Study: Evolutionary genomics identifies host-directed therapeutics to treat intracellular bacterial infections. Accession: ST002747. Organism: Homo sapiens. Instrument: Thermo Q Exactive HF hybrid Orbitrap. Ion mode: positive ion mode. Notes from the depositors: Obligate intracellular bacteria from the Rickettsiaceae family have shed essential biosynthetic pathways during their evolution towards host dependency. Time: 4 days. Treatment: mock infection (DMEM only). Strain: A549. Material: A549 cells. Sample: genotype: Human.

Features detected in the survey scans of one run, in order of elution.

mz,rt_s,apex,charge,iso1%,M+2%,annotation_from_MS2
209.1383,74,1.3e7,1,9,-,C9H21O5+
226.1648,74,8.7e6,1,10,-,
186.1124,74,5.6e6,1,8,-,
141.9586,75,2.0e7,-,-,-,
97.9688,75,3.8e6,-,-,-,
196.1695,75,3.9e7,1,13,1,C12H22NO+
74.0964,75,4.9e6,-,-,-,
112.1120,75,4.3e6,-,-,-,C7H14N+
102.1277,75,3.3e6,-,-,-,C6H16N+
100.0757,76,2.3e7,1,5,-,
217.1182,76,4.8e6,1,9,-,C9H17N2O4+
223.1539,78,5.9e6,1,11,-,
291.1986,78,5.4e6,1,15,-,
244.1906,79,4.0e7,1,14,1,C13H26NO3+
226.1800,79,2.2e7,1,13,-,
250.9724,79,7.8e6,1,6,16,
198.1851,79,6.5e6,-,-,-,C12H24NO+
532.8773,79,3.9e6,1,14,13,
291.9988,79,3.8e6,1,8,48,
317.1891,79,2.9e6,1,17,-,C15H29N2O3S+
464.8900,79,2.8e6,1,13,11,
134.0634,79,6.7e6,1,5,-,C5H12NOS+
74.0964,79,4.4e6,-,-,-,
114.0913,81,1.3e8,1,6,-,C6H12NO+
323.1421,81,1.1e7,1,16,-,C16H23N2O3S+
230.1749,81,6.7e6,-,-,-,C12H24NO3+
212.1643,81,4.7e6,-,-,-,C12H22NO2+
172.0967,81,2.8e6,-,-,-,
100.0756,82,2.4e7,1,4,-,
189.1484,82,1.5e7,1,11,-,C10H21O3+
171.1378,82,1.4e7,1,10,-,C10H19O2+
203.1025,82,5.4e6,-,-,-,C8H15N2O4+
198.1487,82,3.5e6,-,-,-,
216.1593,82,3.5e6,-,-,-,
209.1382,82,8.0e6,-,-,-,
170.1174,82,7.6e6,1,8,-,
188.1280,82,4.9e6,-,-,-,
281.0952,82,4.3e6,-,-,-,
335.1268,82,3.6e6,-,-,-,
133.0760,83,1.2e7,1,8,-,
344.2276,83,1.1e7,1,15,-,
283.1748,83,3.9e6,1,15,-,
260.1676,83,2.7e6,-,-,-,
195.1225,83,2.6e8,1,9,1,
212.1491,83,3.8e7,1,9,1,
732.5532,83,3.1e7,1,47,24,
239.1487,83,2.9e7,1,11,-,C10H23O6+
760.5842,83,2.4e7,1,46,13,PC 34:1; C42H82NO8P [M+H]+
256.1752,83,2.3e7,1,10,-,C10H22O6 [M+NH4]+
300.2014,83,2.0e7,1,13,-,C12H26O7 [M+NH4]+
758.5687,83,1.1e7,1,48,-,PC 34:2; C42H80NO8P [M+H]+
388.2538,83,8.4e6,1,15,-,
718.5736,83,7.0e6,1,41,-,
786.5999,83,6.0e6,1,46,-,
432.2800,83,5.9e6,1,23,-,
730.5377,83,4.7e6,1,42,-,
746.6047,83,4.7e6,1,38,12,
476.3063,83,4.5e6,1,19,-,
133.0858,83,3.4e6,-,-,-,
744.5889,83,2.9e6,1,44,-,
60.0445,83,2.9e6,-,-,-,
98.5120,83,9.4e6,-,-,-,
706.5376,83,7.7e6,1,43,13,
150.0851,83,7.2e6,1,12,-,
704.5220,83,3.9e6,1,42,-,
110.0200,84,1.9e7,-,-,-,
89.0709,84,2.9e6,-,-,-,
151.0964,84,6.4e7,1,6,-,C6H15O4+
138.9953,84,1.0e7,-,-,-,
89.0597,84,5.0e6,-,-,-,
100.0756,84,3.2e6,-,-,-,
123.0551,84,7.9e8,1,0,-,Nicotinamide; C6H6N2O [M+H]+
168.1229,84,2.7e7,1,6,-,
141.9585,84,1.9e7,-,-,-,
97.9687,84,3.5e6,-,-,-,
287.8885,85,8.9e6,1,5,8,
112.1120,85,5.4e6,-,-,-,C7H14N+
124.0586,85,9.6e7,1,3,-,
79.0212,85,5.2e7,-,-,-,
328.9151,85,1.6e7,1,9,14,
102.0913,85,3.4e6,-,-,-,
305.8991,85,2.9e6,-,-,-,
80.0494,85,2.7e6,-,-,-,
219.9723,86,3.1e6,-,-,-,
81.0170,86,2.8e6,-,-,-,
74.0964,87,5.8e6,1,6,-,
79.0212,87,5.1e7,1,2,-,
102.1277,87,4.7e6,-,-,-,C6H16N+
141.9586,88,1.4e7,1,4,-,
113.9637,88,2.9e6,-,-,-,
130.1589,89,5.8e8,-,-,-,
141.9586,90,1.3e7,-,-,-,
130.1589,91,1.4e9,-,-,-,
130.1853,92,3.8e6,-,-,-,
130.1496,94,3.5e6,-,-,-,
130.1631,94,1.6e7,-,-,-,
130.1659,94,9.6e6,-,-,-,
112.1121,95,4.5e6,-,-,-,C7H14N+
74.0964,97,4.9e6,-,-,-,
112.1120,98,4.9e6,-,-,-,C7H14N+
139.0502,98,4.5e6,-,-,-,
130.1680,101,3.2e6,-,-,-,
195.1227,102,1.3e7,-,-,-,
74.0964,102,5.1e6,-,-,-,
130.1860,102,4.8e6,1,9,-,
130.1589,103,1.6e9,-,-,-,
131.1626,105,1.2e8,1,0,-,
123.0553,106,1.9e7,-,-,-,Nicotinamide; C6H6N2O [M+H]+
322.3062,106,9.1e6,1,19,-,
130.1588,107,2.0e9,1,9,-,
199.9752,107,1.7e7,1,4,-,
130.1544,108,1.3e7,-,-,-,
112.1121,113,4.5e6,-,-,-,C7H14N+
241.0017,113,3.8e6,-,-,-,
298.0966,113,3.3e7,1,11,5,5'-methylthioadenosine; C11H15N5O3S [M+H]+
141.9586,113,4.3e6,-,-,-,
180.1018,113,4.1e6,1,9,-,
136.0617,113,2.8e6,-,-,-,C5H6N5+
168.0655,115,6.7e6,-,-,-,C8H10NO3+
74.0964,115,5.6e6,-,-,-,
112.1121,115,4.7e6,-,-,-,C7H14N+
118.0651,118,3.3e6,-,-,-,
112.1121,120,4.7e6,-,-,-,C7H14N+
112.1121,125,4.6e6,-,-,-,C7H14N+
112.1120,129,4.7e6,-,-,-,C7H14N+
118.0651,133,3.5e6,-,-,-,
112.1121,134,5.0e6,-,-,-,C7H14N+
233.0953,135,4.9e7,1,10,5,C9H17N2O3S+
112.1120,140,4.8e6,-,-,-,C7H14N+
141.9586,141,3.6e6,-,-,-,
102.0550,142,8.5e6,1,4,-,
112.1121,142,5.2e6,-,-,-,C7H14N+
142.1338,142,2.7e6,1,9,-,
141.9585,145,4.0e6,-,-,-,
118.0651,145,3.3e6,-,-,-,
112.1120,149,7.3e6,-,-,-,C7H14N+
141.9585,150,3.5e6,-,-,-,
102.1277,151,3.4e6,-,-,-,
146.1175,154,6.9e6,-,-,-,C7H16NO2+
164.0739,154,6.8e6,1,7,5,Methionine methyl ester; C6H13NO2S [M+H]+
102.0549,154,3.1e6,-,-,-,
141.9586,154,3.3e6,-,-,-,
61.0398,155,7.8e6,-,-,-,
130.1590,155,1.6e7,1,0,-,
102.1277,156,3.3e6,-,-,-,
141.9585,156,2.8e6,-,-,-,
298.0966,157,3.8e6,1,11,5,5'-methylthioadenosine; C11H15N5O3S [M+H]+
61.0398,157,1.1e7,-,-,-,
146.1174,158,1.1e7,-,-,-,C7H16NO2+
61.0398,160,1.1e7,-,-,-,
146.1175,161,1.3e7,1,8,-,C7H16NO2+
176.0738,165,1.1e8,1,8,5,C7H14NO2S+
102.1277,165,3.4e6,-,-,-,
61.0398,166,1.2e7,1,2,-,
102.1279,166,2.9e6,-,-,-,
74.0965,169,4.0e6,-,-,-,
185.0968,173,4.3e6,1,10,-,
132.1019,176,4.4e6,1,6,-,C6H14NO2+
102.1277,178,3.2e7,1,6,-,
112.1121,181,3.1e6,-,-,-,C7H14N+
100.0757,182,2.6e6,-,-,-,
83.0604,184,2.8e6,1,5,-,
112.1121,185,3.7e6,-,-,-,C7H14N+
118.0651,185,3.7e6,-,-,-,
176.0375,192,1.8e7,-,-,-,C6H10NO3S+
112.1121,192,3.7e6,-,-,-,C7H14N+
102.1277,196,7.3e6,-,-,-,
112.1121,197,3.9e6,-,-,-,C7H14N+
220.1178,200,5.7e7,1,10,1,pantothenic acid; C9H17NO5 [M+H]+
102.1277,200,7.5e6,-,-,-,
112.1121,203,3.8e6,-,-,-,C7H14N+
74.0964,204,5.0e6,-,-,-,
102.1277,205,8.9e6,-,-,-,
102.1277,208,1.1e7,-,-,-,C6H16N+
102.1277,209,1.1e7,-,-,-,C6H16N+
139.0501,209,7.2e6,-,-,-,Urocanic acid; C6H6N2O2 [M+H]+
237.1232,209,6.1e6,1,12,1,C12H17N2O3+
118.0651,211,3.4e6,1,10,-,
74.0964,213,4.5e6,-,-,-,
112.1120,213,4.1e6,-,-,-,C7H14N+
74.0964,216,5.0e6,-,-,-,
118.0651,217,3.1e6,-,-,-,
118.1226,220,1.4e7,-,-,-,C6H16NO+
102.1277,221,3.3e6,-,-,-,C6H16N+
118.1226,222,1.9e7,-,-,-,C6H16NO+
118.0651,222,3.4e6,-,-,-,
233.0589,224,3.1e7,-,-,-,C8H13N2O4S+
112.1120,224,4.2e6,-,-,-,C7H14N+
118.1226,225,2.6e7,1,6,-,C6H16NO+
118.1226,227,2.3e7,-,-,-,C6H16NO+
112.1121,228,4.2e6,-,-,-,C7H14N+
74.0964,229,5.0e6,-,-,-,
112.1121,234,4.0e6,-,-,-,C7H14N+
196.0968,234,3.7e6,1,11,-,C10H14NO3+
118.0651,235,3.5e6,-,-,-,
112.1121,236,4.0e6,-,-,-,C7H14N+
112.1121,239,3.9e6,-,-,-,C7H14N+
112.1121,241,4.3e6,-,-,-,C7H14N+
130.0862,243,1.2e7,1,7,-,C6H12NO2+
112.1121,243,4.3e6,-,-,-,C7H14N+
102.1277,243,3.1e6,-,-,-,C6H16N+
205.0641,244,6.5e6,-,-,-,C7H13N2O3S+
118.0651,247,3.1e6,-,-,-,
217.1545,250,5.7e6,-,-,-,C10H21N2O3+
112.1120,251,4.3e6,-,-,-,C7H14N+
118.0651,253,3.3e6,-,-,-,
74.0964,256,1.1e7,-,-,-,
74.0964,257,1.9e7,-,-,-,
74.0964,258,4.2e7,-,-,-,
112.1121,258,4.7e6,-,-,-,C7H14N+
74.0964,260,6.7e7,1,4,-,
118.0651,262,3.4e6,-,-,-,
146.0269,266,2.8e6,1,7,5,C5H8NO2S+
136.0617,267,4.5e6,-,-,-,C5H6N5+
112.1120,267,5.2e6,-,-,-,C7H14N+
74.0964,268,1.1e8,-,-,-,
112.1120,269,4.8e6,-,-,-,C7H14N+
203.1389,270,2.0e7,1,9,-,C9H19N2O3+
75.0998,272,4.3e6,-,-,-,
300.1915,272,5.5e6,1,15,2,C14H26N3O4+
760.5844,272,3.2e6,1,53,17,PC 34:1; C42H82NO8P [M+H]+
732.5532,272,4.0e6,1,47,23,
74.0964,273,1.1e8,-,-,-,
74.0964,275,1.2e8,-,-,-,
112.1120,275,5.2e6,-,-,-,C7H14N+
74.0964,276,1.2e8,1,0,-,
75.0998,276,5.5e6,1,2,-,
102.1277,277,4.5e6,-,-,-,C6H16N+
233.0589,277,2.8e6,-,-,-,C8H13N2O4S+
102.1277,279,4.5e6,-,-,-,C6H16N+
137.0457,280,1.5e7,-,-,-,
100.1120,280,4.0e6,-,-,-,C6H14N+
112.1120,281,5.6e6,-,-,-,C7H14N+
118.0650,282,3.8e6,-,-,-,
74.0964,282,1.5e7,-,-,-,
102.1277,283,4.5e6,-,-,-,C6H16N+
118.0650,283,4.3e6,-,-,-,
137.0456,284,1.0e8,-,-,-,
100.1120,284,1.1e7,-,-,-,C6H14N+
136.0617,285,5.0e6,1,6,-,C5H6N5+
137.0456,286,1.4e8,1,5,-,
100.1120,286,1.2e7,1,6,-,C6H14N+
159.0276,286,2.8e6,1,8,-,
117.0849,286,1.0e7,-,-,-,
112.1120,286,6.5e6,-,-,-,C7H14N+
83.0603,286,2.7e6,-,-,-,
118.1225,287,2.3e7,1,7,-,
136.0617,287,5.1e6,-,-,-,C5H6N5+
83.0603,288,2.7e6,-,-,-,
137.0457,291,1.2e8,1,5,-,
703.5744,292,1.1e7,-,-,-,
136.0617,292,5.3e6,-,-,-,C5H6N5+
203.0483,292,3.3e6,-,-,-,C7H11N2O3S+
114.0662,293,4.6e7,1,4,4,C4H8N3O+
112.1120,293,6.4e6,1,8,-,C7H14N+
83.0603,293,3.1e6,1,6,-,
250.1045,294,2.7e6,-,-,-,
137.0457,294,1.4e8,-,-,-,
117.0850,294,3.1e7,1,4,1,
112.1121,294,6.8e6,-,-,-,C7H14N+
134.0811,294,5.9e6,1,7,-,C5H12NO3+
704.5777,294,4.8e6,-,-,-,
83.0604,294,2.8e6,1,7,-,
137.0457,297,1.5e8,1,5,-,
189.1233,297,1.2e7,1,8,1,
104.0706,297,7.8e6,1,5,-,
118.0651,297,4.7e6,1,11,-,
404.1422,298,1.2e7,1,18,3,
102.1277,298,6.1e6,-,-,-,C6H16N+
167.0926,298,3.2e6,-,-,-,C7H11N4O+
136.0617,298,6.7e6,-,-,-,C5H6N5+
268.1037,300,1.2e8,1,11,1,Adenosine; C10H13N5O4 [M+H]+
74.0965,302,6.9e6,-,-,-,
118.0650,302,4.5e6,-,-,-,
100.1120,302,9.6e6,1,7,-,
134.1175,302,2.8e6,1,7,-,C6H16NO2+
83.0603,302,2.7e6,-,-,-,
86.0964,302,3.1e6,-,-,-,C5H12N+
102.1277,304,6.2e6,-,-,-,C6H16N+
189.1232,305,1.1e7,1,10,-,
104.1024,305,5.6e6,-,-,-,
105.1103,306,7.0e7,-,-,-,
104.1022,307,1.4e7,-,-,-,
104.1254,307,6.1e6,1,6,-,
104.0862,307,4.3e6,-,-,-,
104.0987,307,3.2e6,-,-,-,
105.1103,308,1.1e8,-,-,-,
113.1634,308,1.4e7,-,-,-,
118.0650,308,4.9e6,-,-,-,
104.0998,309,4.9e6,-,-,-,
104.1144,309,3.4e6,-,-,-,
106.1136,310,3.8e6,-,-,-,
104.1068,311,2.4e9,1,6,-,C5H14NO+
105.1040,311,8.9e6,1,6,-,
295.2224,311,3.8e6,-,-,-,
207.2065,311,4.5e6,1,11,-,
105.1132,312,3.7e6,-,-,-,
104.0861,313,6.3e6,-,-,-,
104.1259,313,7.3e6,-,-,-,
104.1154,313,2.7e6,-,-,-,
703.5743,314,1.4e7,1,45,14,
104.0890,314,3.0e6,-,-,-,
302.1959,314,5.9e6,1,17,-,C15H28NO5+
494.3237,316,7.0e6,1,31,-,
90.0549,317,6.7e6,1,3,-,
524.3710,317,5.0e6,1,30,4,LPC 18:0; C26H54NO7P [M+H]+
246.1698,317,2.2e7,1,12,1,
529.3989,317,7.7e6,1,27,4,
522.3551,317,5.6e6,1,27,-,LPC 18:1; C26H52NO7P [M+H]+
159.1127,317,3.0e6,-,-,-,C7H15N2O2+
105.1106,317,2.3e7,-,-,-,
74.0964,319,7.6e6,-,-,-,
496.3395,321,2.6e7,1,27,5,LPC 16:0; C24H50NO7P [M+H]+
233.1494,322,1.2e7,1,10,-,C10H21N2O4+
102.1277,322,3.5e6,-,-,-,C6H16N+
118.0650,323,4.5e6,-,-,-,
112.1120,324,2.8e6,-,-,-,C7H14N+
191.0483,324,6.4e7,1,6,4,C6H11N2O3S+
482.3602,324,1.5e7,1,27,5,LPC O-16:0; C24H52NO6P [M+H]+
88.0215,324,3.1e6,-,-,-,C3H6NS+
118.0651,325,4.5e6,-,-,-,
468.3082,326,2.9e6,1,23,5,LPC 14:0; C22H46NO7P [M+H]+
85.1322,327,1.8e7,-,-,-,
202.1800,327,1.7e7,1,11,-,4-Hydroxy-1-(2-hydroxyethyl)-2;2;6;6-tetramethylpiperidine; C11H23NO2 [M+H]+
529.3990,329,2.8e6,1,31,5,
175.1076,329,3.4e6,1,9,-,
85.1321,330,5.6e7,1,2,-,
118.0651,330,4.3e6,-,-,-,
496.3395,332,8.9e6,1,27,6,LPC 16:0; C24H50NO7P [M+H]+
74.0964,332,4.9e6,-,-,-,
76.0757,332,3.4e6,1,3,-,
482.3602,335,4.5e6,1,26,5,LPC O-16:0; C24H52NO6P [M+H]+
118.0650,335,3.8e6,-,-,-,
120.0655,339,1.0e7,1,5,-,
90.0913,340,1.2e7,1,4,-,
260.1603,340,2.7e6,1,13,-,
279.1701,340,3.7e6,1,15,-,
232.1541,340,3.1e7,1,12,1,C11H22NO4+
118.0651,341,4.3e6,-,-,-,
219.1338,343,7.0e6,-,-,-,
118.0651,346,4.0e6,-,-,-,
790.5584,348,3.1e6,1,47,14,
161.0920,350,9.8e6,1,6,1,C6H13N2O3+
762.5273,350,4.2e6,1,44,12,PS 34:1; C40H76NO10P [M+H]+
74.0600,352,7.3e6,1,3,-,
120.1019,354,3.3e6,1,5,-,
147.0763,355,5.8e6,1,6,-,Asparagine methyl ester; C5H10N2O3 [M+H]+
74.0600,355,3.5e6,-,-,-,
118.0651,358,4.4e6,-,-,-,
144.0655,360,4.5e6,-,-,-,C6H10NO3+
88.0869,360,4.1e6,1,4,-,C3H10N3+
106.0862,362,1.2e7,1,5,-,C4H12NO2+
118.0651,362,4.2e6,-,-,-,
74.0964,362,3.9e6,-,-,-,
245.1858,363,2.9e7,1,14,1,
161.0920,363,1.5e7,1,7,-,C6H13N2O3+
118.0651,364,4.1e6,-,-,-,
140.0897,368,5.8e6,-,-,-,
90.0913,369,5.5e6,1,5,-,C4H12NO+
74.0964,369,4.1e6,1,6,-,
118.0651,370,4.0e6,-,-,-,
514.2867,371,2.8e6,1,30,-,C23H40N5O8+
279.1700,372,5.4e6,1,16,-,
137.0707,372,8.5e8,1,8,-,1-Methylnicotinamide; C7H9N2O [M]+
140.0896,372,5.0e7,1,7,-,
138.0680,372,6.1e6,1,9,-,
74.0964,372,5.1e6,-,-,-,
60.0558,373,5.4e7,-,-,-,
221.1696,373,3.4e6,2,32,-,
60.0558,374,4.7e7,1,2,-,
118.0651,375,3.5e6,-,-,-,
60.0558,376,6.6e7,1,0,-,
328.1361,376,1.0e7,1,11,1,
60.0558,378,6.1e7,-,-,-,
74.0964,378,4.3e6,-,-,-,
170.0923,378,8.5e6,1,8,-,Histidine methyl ester; C7H11N3O2 [M+H]+
218.1384,379,1.6e8,1,11,1,
137.0459,379,4.5e7,1,0,-,
270.0913,379,3.1e6,-,-,-,
118.0651,380,4.4e6,-,-,-,
137.0457,380,4.7e7,1,5,-,
269.0878,380,2.7e7,-,-,-,
76.0757,380,6.5e6,1,4,-,
537.1684,380,5.1e6,-,-,-,C20H25N8O10+
74.0964,381,4.3e6,-,-,-,
291.0697,381,3.7e6,-,-,-,
76.0757,381,6.2e6,1,4,-,
203.1025,385,7.0e6,1,9,1,C8H15N2O4+
714.4503,385,5.7e6,1,38,9,
524.2981,385,4.5e6,1,27,-,C24H47NO9P+
261.1443,386,3.9e6,1,12,-,C11H21N2O5+
526.3137,387,1.3e7,1,28,6,
118.0650,388,3.7e6,-,-,-,
152.0565,389,3.0e7,1,6,-,
160.1330,390,3.9e7,1,9,-,C8H18NO2+
231.1700,391,6.3e7,1,12,1,C11H23N2O3+
304.1652,391,2.7e6,1,15,-,C16H22N3O3+
118.0650,391,4.0e6,-,-,-,
601.3342,392,7.6e6,1,31,7,
618.3608,392,3.0e6,1,32,8,
